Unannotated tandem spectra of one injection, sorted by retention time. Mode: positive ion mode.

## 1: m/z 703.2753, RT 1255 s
ProductMz      Abundance (%)
-----------------------------
617.2574       100
235.0316       15
383.1157       15
469.2317       14
198.9905       12
401.0826       7
433.2772       6
531.2585       6
685.4265       5

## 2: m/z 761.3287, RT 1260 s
ProductMz      Abundance (%)
-----------------------------
743.6832       100
744.7148       52
184.0150       29
547.5143       8
699.6299       6
285.3106       5
184.9527       4
177.0405       4

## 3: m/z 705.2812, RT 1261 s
ProductMz      Abundance (%)
-----------------------------
149.0232       100
402.1261       38
150.0267       33
401.1222       30
199.0754       28
217.0859       27
235.0962       24
705.2810       23
403.1289       22
200.0786       17
236.0995       17
384.1147       15
218.0893       13
184.0731       13
383.1121       12
385.1187       9
618.2021       9
619.2086       8
151.0278       6
386.1289       4

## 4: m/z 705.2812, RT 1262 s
ProductMz      Abundance (%)
-----------------------------
618.2723       100
619.2573       96
470.2585       20
532.4759       14
620.3074       14
199.0649       13
646.6593       12
617.5090       12
384.3196       11
234.9801       10
647.7900       10
236.1468       10
687.7645       9
471.3570       9
533.2888       8
434.3746       8
303.2844       6
402.2843       6
385.2095       6
200.0575       5
184.1562       5
433.2195       5
453.2478       4
469.3148       4

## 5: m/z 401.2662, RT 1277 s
ProductMz      Abundance (%)
-----------------------------
329.2929       100
283.3100       64
201.1026       62
275.3320       47
301.2660       44
345.3625       39
341.3525       31
365.3680       26
338.3831       25
317.0712       22
384.2963       19
356.7357       18
284.3456       17
392.9483       17
343.3335       17
297.1765       16
342.1503       15
149.0997       14
211.2151       14
310.3644       12
241.2239       12
325.2923       11
327.1270       11
165.1445       10
319.2762       9
235.2010       9
90.9775        9
146.8606       8

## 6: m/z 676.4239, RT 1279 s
ProductMz      Abundance (%)
-----------------------------
487.3557       100
659.4881       67
413.3781       33
227.1743       32
613.5182       21
287.1685       18
599.4619       17
658.6957       12
241.2582       10
491.4328       9
373.2657       9
641.5166       8
184.0483       7
593.3802       7
255.2187       5
617.4886       5
173.1155       4

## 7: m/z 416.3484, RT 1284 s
ProductMz      Abundance (%)
-----------------------------
399.4427       100
305.2705       95
353.3296       58
229.2798       47
381.3307       40
361.2157       37
314.7481       35
210.1870       33
156.1406       31
339.8075       31
297.3243       24
209.1688       24
327.1162       24
371.9988       23
295.3366       17
354.4106       16
343.2075       16
371.2403       16
211.0392       16
389.7406       15
126.1568       15
309.1877       15
193.2236       14
397.4488       14
215.1237       14
284.3568       14
384.4253       13
286.0781       12

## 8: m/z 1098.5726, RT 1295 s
ProductMz      Abundance (%)
-----------------------------
703.4296       100
987.6514       99
569.3438       22
419.3768       13
986.9730       12
853.5627       8
1000.5260      6
609.4930       6
947.4503       5
704.0790       5
813.6311       5
1080.9463      5
1058.4973      5
1066.1006      4
775.6334       4

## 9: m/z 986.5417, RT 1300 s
ProductMz      Abundance (%)
-----------------------------
969.6205       100
759.4402       24
741.5973       21
927.4517       18
819.5630       17
951.4750       16
968.6975       11
857.5903       10
325.2550       9
535.4346       9
685.1029       9
251.2588       8
327.1634       7
665.5372       6
725.3257       6
285.1075       5
625.4327       5
623.4793       5
457.3209       5
609.3836       4
493.3051       4

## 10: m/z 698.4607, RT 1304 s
ProductMz      Abundance (%)
-----------------------------
664.6439       100
649.5563       95
666.6058       35
621.6153       14
648.6675       13
184.0522       7
681.4350       7
639.5906       6
680.5268       5

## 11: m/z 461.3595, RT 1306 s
ProductMz      Abundance (%)
-----------------------------
453.1000       100
443.4499       85
401.4059       56
444.4864       55
418.4275       52
425.7617       25
405.3847       17
400.6641       13
288.8243       13
402.9087       13
419.2665       13
445.3835       11
241.2404       9
399.4062       9
259.3042       8
285.2010       8
424.6691       8
273.3344       7
417.3344       7
343.2548       7
205.0689       7
358.7544       6
349.4122       6
211.2259       6
330.6812       5
367.2586       5
325.2422       5
398.1792       5

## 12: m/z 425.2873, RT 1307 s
ProductMz      Abundance (%)
-----------------------------
408.4868       100
407.4120       52
351.2790       13
284.8385       10
365.3911       10
302.2088       9
397.3349       8
322.3652       8
295.1266       8
390.4385       6
369.3514       5
243.1632       5
323.2852       5
389.3534       4
416.4975       4
384.9171       4
221.1884       4
347.2865       4

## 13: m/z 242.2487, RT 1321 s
ProductMz      Abundance (%)
-----------------------------
200.2370       100
225.1382       66
224.1033       44
206.1951       18
197.1539       13
196.1482       12
121.0246       11
188.2326       7
182.9648       5
187.1370       5

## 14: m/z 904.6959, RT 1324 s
ProductMz      Abundance (%)
-----------------------------
887.7497       100
231.1248       50
291.0082       27
886.5510       24
289.1259       19
501.2941       16
347.2080       14
541.5175       13
523.6625       11
413.4917       9
799.5691       8
845.7260       8
493.6967       8
897.0248       7
349.3677       7
233.1274       6
173.1108       6
861.5850       6
662.4057       6
427.5083       5
463.2028       5
469.3593       4
844.3605       4

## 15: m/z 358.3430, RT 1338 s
ProductMz      Abundance (%)
-----------------------------
341.3737       100
282.3247       29
298.2642       24
191.1348       19
315.0415       15
255.3166       13
281.2704       10
220.2540       10
256.2346       10
313.3295       9
133.0326       8
284.0841       8
156.1862       8
330.3622       8
234.2687       7
300.3195       7
323.3762       6
295.2860       6
228.2213       5
317.1289       5
224.2143       4
302.2146       4

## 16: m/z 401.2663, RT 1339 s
ProductMz      Abundance (%)
-----------------------------
383.3377       100
311.2995       54
343.3680       39
201.1204       29
283.2501       23
329.1710       23
365.3372       18
341.2408       18
366.4378       17
312.3041       16
255.1437       12
301.2302       11
392.8359       11
384.2873       11
357.2406       10
275.1343       9
355.3159       8
129.0269       7
344.2615       7
342.2159       7
282.3058       7
358.9640       7
296.2990       7
300.1074       7
360.2982       6
313.0968       6
244.0991       6
347.3820       6

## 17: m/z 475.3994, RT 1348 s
ProductMz      Abundance (%)
-----------------------------
363.3011       100
321.2828       24
460.4079       12
457.4636       8
364.3249       8
403.4495       7
461.5451       6

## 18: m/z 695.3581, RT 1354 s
ProductMz      Abundance (%)
-----------------------------
678.5697       100
677.7971       72
185.0061       51
184.1152       35
665.7862       34
660.9373       30
641.0704       29
615.0831       28
440.4120       27
283.1654       20
402.2872       19
603.2484       18
507.5183       16
193.0743       16
610.4792       15
223.1295       14
534.1362       14
636.9789       14
240.9095       14
295.2744       13
443.3441       13
308.2639       13
567.3710       13
662.3394       13
659.3546       12
313.3616       12
303.2497       12
347.3453       12

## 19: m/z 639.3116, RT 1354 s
ProductMz      Abundance (%)
-----------------------------
583.2487       100
527.1865       28
582.2459       22
639.3129       14
526.1838       14
394.0898       7
395.0919       7
393.0873       5

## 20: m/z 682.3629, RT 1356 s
ProductMz      Abundance (%)
-----------------------------
581.2426       100
637.3054       53
525.1799       16

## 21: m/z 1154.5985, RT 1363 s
ProductMz      Abundance (%)
-----------------------------
1137.6666      100
1119.6704      58
1043.6586      57
1025.6797      32
987.6477       31
703.4893       30
759.5226       23
741.5959       20
325.2110       19
1003.6274      19
419.3554       18
609.5435       15
853.6026       13
285.3372       9
985.7504       7
327.2951       6
999.7386       6
833.5586       6
569.5176       5
475.3956       5
893.6691       5
835.4370       5
551.4741       4

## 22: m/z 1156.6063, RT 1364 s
ProductMz      Abundance (%)
-----------------------------
1139.7600      100
1121.6794      36
1045.8165      28
989.7545       21
855.7166       14
1027.8058      13
325.2257       11
420.3957       10
1005.7159      9
988.8190       9
703.5738       7
1045.1013      7
761.6201       7
835.5651       7
704.5122       6
760.5482       6
742.5541       6
834.5529       5
705.5275       5
571.5004       5
759.7006       5
326.3994       5
475.3797       4
1026.7437      4
1141.1154      4
1122.3011      4

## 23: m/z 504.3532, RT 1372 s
ProductMz      Abundance (%)
-----------------------------
241.1761       100
487.2378       28
287.1230       21
427.3210       14

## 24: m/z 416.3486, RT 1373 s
ProductMz      Abundance (%)
-----------------------------
283.3250       100
398.4149       85
407.8092       53
399.4240       41
305.2000       30
297.3258       28
371.2957       25
298.2224       16
356.2608       13
372.1765       12
287.1545       12
381.2535       11
307.1599       10
353.1965       10
384.6606       10
273.8126       10
311.2399       9
252.2859       7
261.2481       7
157.1228       7
174.9995       7
255.0948       7
304.3165       7
225.1742       7
243.2668       6
357.3259       6
295.2553       6
329.2842       6

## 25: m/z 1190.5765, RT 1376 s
ProductMz      Abundance (%)
-----------------------------
987.7667       100
703.5729       91
795.5892       84
511.3444       76
1079.6104      73
1027.8230      56
627.5811       38
419.6709       31
973.6499       29
799.7148       27
773.5562       25
865.6573       23
1173.5042      22
853.6376       22
986.8042       20
475.3534       19
649.4316       18
641.6222       18
885.7881       18
569.6650       17
529.2743       17
255.1078       16
441.3553       16
715.3617       15
629.4939       14
1039.4940      14
1054.7302      13
774.3141       13

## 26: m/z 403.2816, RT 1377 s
ProductMz      Abundance (%)
-----------------------------
385.4130       100
216.1379       92
329.2091       56
283.3040       55
135.0984       29
199.1957       24
163.1229       22
183.1197       15
201.1871       13
153.1261       13
147.0816       10
172.1666       8
307.3519       8
244.2563       7
165.1074       7
198.1875       6
386.7300       5
312.3709       5
245.2902       5
181.2297       4
123.1328       4
235.1657       4
214.8018       4

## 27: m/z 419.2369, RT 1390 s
ProductMz      Abundance (%)
-----------------------------
297.1431       100
221.0617       50
116.9809       35
193.0464       22
219.0473       8
401.3204       5

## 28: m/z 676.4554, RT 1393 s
ProductMz      Abundance (%)
-----------------------------
183.9606       100
641.4709       41
659.4200       20
255.1855       11
459.3366       6

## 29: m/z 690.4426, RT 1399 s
ProductMz      Abundance (%)
-----------------------------
473.2640       100
241.1678       100
427.3414       76
613.4640       61
287.1015       43
555.4186       6
673.4584       4

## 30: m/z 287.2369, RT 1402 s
ProductMz      Abundance (%)
-----------------------------
269.2642       100
227.1859       16
177.0122       16
135.1250       15
259.1793       15
243.2700       13
231.2081       12
229.1263       10
245.2823       8
159.1394       8
215.2251       7
149.0981       6
217.1203       6
123.1605       5
165.1134       5
201.1887       5
121.0359       4

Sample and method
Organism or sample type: Homo sapiens
Acquired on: LTQ Orbitrap Velos
Material: primary lung fibroblasts
Method: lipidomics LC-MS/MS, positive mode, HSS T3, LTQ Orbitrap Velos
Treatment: icMERS-CoV infection
Time: 12 h
Data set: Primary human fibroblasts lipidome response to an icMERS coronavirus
